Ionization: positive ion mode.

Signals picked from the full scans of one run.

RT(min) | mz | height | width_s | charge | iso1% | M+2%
3.81 | 308.109 | 1.5e2 | 3 | - | - | -
3.84 | 330.027 | 6.3e2 | 4 | 1 | 14 | 43
3.88 | 399.118 | 6.8e2 | 3 | 1 | 23 | 10
3.88 | 160.074 | 6.5e2 | 4 | - | - | -
3.88 | 534.994 | 6.2e2 | 3 | 1 | 25 | 51
3.88 | 237.067 | 4.7e2 | 3 | 1 | 16 | -
3.88 | 319.142 | 1.8e2 | 2 | - | - | -
3.95 | 207.136 | 5.7e2 | 3 | - | - | -
3.95 | 409.182 | 1.7e2 | 3 | - | - | -
4.08 | 382.141 | 2.6e2 | 3 | - | - | -
4.09 | 337.076 | 1.9e2 | 3 | - | - | -
4.09 | 303.140 | 1.8e2 | 3 | - | - | -
4.11 | 172.096 | 2.1e2 | 3 | - | - | -
4.14 | 193.045 | 9.5e2 | 3 | 1 | 14 | -
4.14 | 380.022 | 3.1e2 | 3 | - | - | -
4.14 | 231.973 | 2.1e2 | 4 | - | - | -
4.14 | 424.013 | 1.8e2 | 3 | 1 | 30 | 44
4.14 | 338.998 | 1.5e2 | 3 | - | - | -
4.14 | 709.052 | 1.4e2 | 2 | - | - | -
4.19 | 235.618 | 2.5e2 | 3 | - | - | -
4.20 | 433.110 | 4.2e2 | 3 | 1 | 23 | -
4.20 | 705.119 | 1.4e2 | 4 | - | - | -
4.21 | 595.158 | 3.0e3 | 3 | 1 | 32 | 8
4.21 | 701.177 | 4.3e2 | 2 | - | - | -
4.21 | 703.168 | 2.2e2 | 3 | - | - | -
4.21 | 512.144 | 1.9e2 | 3 | - | - | -
4.21 | 340.157 | 1.4e2 | 3 | - | - | -
4.22 | 379.050 | 4.4e2 | 4 | - | - | -
4.22 | 345.112 | 2.1e2 | 3 | - | - | -
4.22 | 381.046 | 2.0e2 | 4 | - | - | -
4.22 | 231.047 | 1.8e2 | 4 | - | - | -
4.28 | 443.295 | 1.7e2 | 3 | - | - | -
4.41 | 383.142 | 9.7e2 | 3 | - | - | -
4.41 | 160.043 | 2.0e2 | 3 | - | - | -
4.41 | 365.114 | 1.6e2 | 4 | - | - | -
4.41 | 206.080 | 1.5e2 | 4 | 1 | 21 | -
4.41 | 384.138 | 3.3e2 | 4 | 1 | 28 | -
4.49 | 207.137 | 3.8e2 | 3 | 1 | 17 | -
4.49 | 225.146 | 1.5e2 | 4 | - | - | -
4.54 | 347.164 | 3.1e2 | 3 | - | - | -
